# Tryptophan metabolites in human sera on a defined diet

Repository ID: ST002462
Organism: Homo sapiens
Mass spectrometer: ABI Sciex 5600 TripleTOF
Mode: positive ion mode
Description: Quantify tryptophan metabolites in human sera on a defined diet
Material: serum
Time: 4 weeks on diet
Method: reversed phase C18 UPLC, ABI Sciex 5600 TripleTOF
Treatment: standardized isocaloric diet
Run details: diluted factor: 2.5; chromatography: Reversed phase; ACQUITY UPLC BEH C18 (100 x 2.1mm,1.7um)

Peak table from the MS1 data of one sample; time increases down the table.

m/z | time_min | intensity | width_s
149.037 | 12.27 | 8.3e2 | 18
254.238 | 12.34 | 1.4e4 | 9
397.265 | 12.34 | 3.7e3 | 14
357.267 | 12.34 | 2.3e3 | 12
323.218 | 12.34 | 7.8e2 | 14
335.163 | 12.34 | 7.3e2 | 23
435.369 | 12.34 | 6.6e2 | 9
447.342 | 12.38 | 1.1e3 | 14
229.168 | 12.42 | 2.4e4 | 9
425.264 | 12.42 | 6.1e3 | 9
334.273 | 12.42 | 3.9e3 | 25
251.152 | 12.42 | 3.1e3 | 9
385.267 | 12.42 | 2.2e3 | 9
294.275 | 12.42 | 1.8e3 | 28
350.292 | 12.42 | 1.5e3 | 23
312.287 | 12.42 | 1.4e3 | 28
171.118 | 12.42 | 7.5e2 | 14
253.168 | 12.46 | 1.1e3 | 9
329.269 | 12.46 | 1.1e3 | 14
242.236 | 12.50 | 6.6e3 | 9
264.222 | 12.50 | 6.5e3 | 9
333.204 | 12.50 | 1.1e3 | 18
225.208 | 12.50 | 7.4e2 | 14
325.234 | 12.57 | 5.7e4 | 11
285.236 | 12.57 | 4.6e4 | 9
469.295 | 12.57 | 5.5e3 | 9
429.297 | 12.57 | 5.5e3 | 11
338.304 | 12.57 | 1.5e3 | 9
347.220 | 12.57 | 1.4e3 | 14
276.223 | 12.57 | 1.0e3 | 16
316.319 | 12.57 | 7.6e2 | 14
294.275 | 12.61 | 1.6e3 | 11
122.107 | 12.61 | 1.5e3 | 21
281.204 | 12.61 | 1.2e3 | 11
301.178 | 12.61 | 1.2e3 | 21
310.272 | 12.61 | 1.0e3 | 14
223.191 | 12.61 | 7.3e2 | 14
447.313 | 12.65 | 1.2e3 | 11
257.202 | 12.69 | 1.5e3 | 18
209.138 | 12.73 | 9.9e3 | 7
311.218 | 12.73 | 1.6e3 | 12
418.301 | 12.73 | 1.1e3 | 12
389.296 | 12.73 | 7.9e2 | 12
342.317 | 12.80 | 5.4e3 | 60
443.315 | 12.80 | 4.2e3 | 9
483.312 | 12.80 | 4.0e3 | 12
241.205 | 12.80 | 2.8e3 | 9
411.282 | 12.80 | 2.7e3 | 12
308.159 | 12.80 | 2.7e3 | 9
378.283 | 12.80 | 1.1e3 | 16
383.283 | 12.84 | 4.7e4 | 7
268.255 | 12.84 | 2.7e3 | 14
308.253 | 12.84 | 1.7e3 | 16
435.285 | 12.84 | 8.1e2 | 21
463.286 | 12.88 | 1.8e4 | 7
339.252 | 12.88 | 4.6e3 | 9
417.330 | 12.88 | 2.3e3 | 14
465.294 | 12.88 | 1.3e3 | 5
356.392 | 12.92 | 3.0e3 | 7
423.330 | 12.92 | 2.2e3 | 9
401.346 | 12.92 | 1.7e3 | 7
366.268 | 12.92 | 6.9e2 | 28
395.371 | 12.96 | 1.3e3 | 9
332.367 | 13.00 | 7.7e2 | 18
339.251 | 13.03 | 1.1e4 | 14
256.254 | 13.03 | 1.1e4 | 9
299.253 | 13.03 | 8.2e3 | 12
278.238 | 13.03 | 6.8e3 | 9
267.184 | 13.03 | 3.8e3 | 9
195.156 | 13.03 | 3.5e3 | 9
171.117 | 13.03 | 1.5e3 | 9
338.303 | 13.03 | 1.4e3 | 7
295.220 | 13.03 | 9.5e2 | 23
239.224 | 13.03 | 8.6e2 | 7
425.261 | 13.03 | 6.6e2 | 12
497.329 | 13.07 | 2.0e4 | 12
415.259 | 13.07 | 1.8e4 | 12
457.331 | 13.07 | 1.6e4 | 12
437.243 | 13.07 | 1.6e4 | 14
492.371 | 13.07 | 2.8e3 | 9
475.344 | 13.07 | 2.6e3 | 9
371.400 | 13.07 | 1.4e3 | 18
476.348 | 13.07 | 1.4e3 | 12
343.322 | 13.07 | 1.2e3 | 64
398.808 | 13.07 | 1.1e3 | 51
431.437 | 13.07 | 1.1e3 | 12
229.167 | 13.07 | 8.5e2 | 12
313.178 | 13.07 | 8.1e2 | 12
184.091 | 13.07 | 8.0e2 | 62
412.824 | 13.07 | 7.3e2 | 32
411.817 | 13.07 | 7.3e2 | 23
209.211 | 13.07 | 6.9e2 | 11
441.347 | 13.07 | 6.8e2 | 14
235.194 | 13.07 | 6.6e2 | 7
195.121 | 13.11 | 4.8e3 | 9
167.086 | 13.11 | 4.0e3 | 11
425.301 | 13.11 | 3.4e3 | 9
357.342 | 13.11 | 2.5e3 | 39
336.288 | 13.11 | 2.3e3 | 12
385.302 | 13.11 | 1.8e3 | 14
314.303 | 13.11 | 1.5e3 | 14
56.053 | 13.11 | 1.4e3 | 30
296.291 | 13.11 | 1.3e3 | 12
67.033 | 13.11 | 7.4e2 | 55
186.204 | 13.15 | 2.2e3 | 7
249.209 | 13.15 | 1.1e3 | 16
153.141 | 13.15 | 1.0e3 | 11
447.327 | 13.15 | 8.5e2 | 14
135.128 | 13.15 | 7.3e2 | 16
437.349 | 13.15 | 7.2e2 | 9
353.233 | 13.19 | 1.3e3 | 14
437.245 | 13.23 | 2.8e3 | 11
496.397 | 13.23 | 1.8e3 | 16
243.185 | 13.23 | 1.3e3 | 14
478.383 | 13.23 | 1.2e3 | 18
398.385 | 13.23 | 1.1e3 | 16
357.843 | 13.23 | 9.5e2 | 25
384.368 | 13.23 | 9.5e2 | 23
213.169 | 13.23 | 8.4e2 | 14
219.197 | 13.23 | 8.1e2 | 11
271.291 | 13.23 | 6.9e2 | 39
163.163 | 13.23 | 6.8e2 | 7
60.048 | 13.26 | 1.8e3 | 131
264.297 | 13.26 | 1.8e3 | 9
397.302 | 13.26 | 9.0e2 | 11
467.315 | 13.30 | 1.2e4 | 7
427.317 | 13.30 | 4.5e3 | 7
257.201 | 13.34 | 2.8e4 | 7
279.187 | 13.34 | 5.3e3 | 9
278.277 | 13.34 | 5.0e3 | 16
318.275 | 13.34 | 3.8e3 | 18
471.349 | 13.34 | 2.6e3 | 12
171.117 | 13.34 | 1.5e3 | 12
461.343 | 13.34 | 1.2e3 | 9
491.354 | 13.34 | 1.0e3 | 23
239.187 | 13.34 | 9.4e2 | 14
261.248 | 13.34 | 7.2e2 | 14
489.361 | 13.38 | 3.9e3 | 9
475.378 | 13.38 | 3.3e3 | 7
296.326 | 13.38 | 2.1e3 | 12
453.394 | 13.38 | 1.0e3 | 12
470.422 | 13.38 | 8.5e2 | 14
263.228 | 13.42 | 4.6e3 | 14
353.269 | 13.42 | 3.5e3 | 9
275.191 | 13.42 | 2.0e3 | 14
398.261 | 13.42 | 1.9e3 | 14
417.331 | 13.42 | 1.8e3 | 12
253.207 | 13.42 | 1.5e3 | 16
498.366 | 13.42 | 1.2e3 | 16
476.852 | 13.42 | 8.4e2 | 14
473.873 | 13.42 | 6.7e2 | 11
495.888 | 13.42 | 6.6e2 | 9
431.347 | 13.46 | 3.2e3 | 9
331.299 | 13.46 | 2.3e3 | 14
454.336 | 13.46 | 2.2e3 | 9
429.422 | 13.46 | 1.9e3 | 9
432.320 | 13.46 | 1.8e3 | 11
316.259 | 13.46 | 1.6e3 | 14
294.274 | 13.46 | 1.5e3 | 11
270.271 | 13.46 | 1.4e3 | 9
292.256 | 13.46 | 1.3e3 | 9
347.221 | 13.46 | 8.6e2 | 18
443.342 | 13.46 | 7.7e2 | 9
409.363 | 13.46 | 7.2e2 | 14
429.841 | 13.46 | 7.0e2 | 7
410.304 | 13.49 | 1.6e3 | 11
388.288 | 13.49 | 1.2e3 | 11
399.310 | 13.49 | 9.6e2 | 37
485.366 | 13.53 | 3.2e4 | 7
271.234 | 13.53 | 1.6e3 | 9
413.183 | 13.53 | 1.5e3 | 9
369.216 | 13.53 | 7.9e2 | 11
494.381 | 13.57 | 1.6e4 | 7
280.293 | 13.57 | 8.7e3 | 9
307.296 | 13.57 | 3.5e3 | 14
229.166 | 13.57 | 1.4e3 | 9
293.243 | 13.57 | 8.6e2 | 14
411.318 | 13.61 | 1.3e3 | 9
483.360 | 13.65 | 2.6e3 | 14
281.279 | 13.65 | 1.4e3 | 23
269.239 | 13.65 | 6.6e2 | 12
453.334 | 13.69 | 2.5e3 | 7
482.380 | 13.72 | 1.6e4 | 11
461.344 | 13.72 | 3.8e3 | 9
391.328 | 13.72 | 2.1e3 | 51
458.866 | 13.72 | 1.6e3 | 9
480.882 | 13.72 | 1.4e3 | 12
450.351 | 13.72 | 1.2e3 | 11
472.367 | 13.72 | 9.9e2 | 14
408.355 | 13.72 | 9.5e2 | 11
320.291 | 13.76 | 6.9e3 | 14
439.329 | 13.76 | 2.9e3 | 9
263.265 | 13.76 | 1.8e3 | 21
257.254 | 13.76 | 1.2e3 | 14
228.219 | 13.76 | 1.1e3 | 14
428.335 | 13.76 | 9.0e2 | 9
436.851 | 13.76 | 8.5e2 | 9
245.252 | 13.76 | 6.6e2 | 25
478.347 | 13.80 | 1.6e4 | 9
499.383 | 13.80 | 2.5e3 | 11
